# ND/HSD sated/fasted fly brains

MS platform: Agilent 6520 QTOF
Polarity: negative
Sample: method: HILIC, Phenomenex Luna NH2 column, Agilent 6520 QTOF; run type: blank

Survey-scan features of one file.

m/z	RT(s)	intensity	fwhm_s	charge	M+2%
272.882	1807	9.9e2	25	-	-
560.805	1807	8.5e2	102	-	-
195.034	1807	7.6e2	25	-	-
553.819	1809	7.1e2	14	-	-
494.947	1809	6.1e2	13	-	-
597.825	1810	5.6e2	17	-	-
807.989	1811	8.4e2	54	-	-
98.952	1811	8.0e2	13	-	-
152.928	1811	6.1e2	12	-	-
374.853	1811	6.0e2	14	-	-
358.878	1812	8.7e2	46	-	-
827.980	1812	6.0e2	17	-	-
297.026	1812	5.7e2	21	-	-
129.092	1813	6.6e2	58	-	-
314.900	1814	9.4e2	22	-	-
502.837	1814	7.9e2	26	-	-
275.105	1814	6.3e2	11	-	-
256.233	1814	6.0e2	16	-	-
637.785	1814	5.9e2	51	-	-
353.860	1814	5.4e2	11	-	-
1042.040	1815	6.7e2	179	-	-
413.878	1816	1.2e3	9	-	-
212.914	1816	7.3e2	43	-	-
455.838	1817	1.3e3	15	-	-
233.047	1817	8.5e2	18	-	-
448.987	1817	6.1e2	17	-	-
594.776	1818	1.1e3	106	-	-
354.856	1819	7.7e2	43	-	-
364.887	1819	7.4e2	10	-	-
459.830	1819	5.7e2	22	-	-
381.904	1820	6.0e2	31	-	-
559.811	1820	5.9e2	17	-	-
537.808	1821	8.0e2	21	-	-
700.801	1821	7.2e2	37	-	-
372.862	1821	6.5e2	10	-	-
254.905	1821	6.2e2	22	-	-
371.870	1821	5.6e2	39	-	-
312.985	1822	9.4e2	44	-	-
249.018	1822	9.3e2	6	-	-
235.182	1822	9.0e2	35	-	-
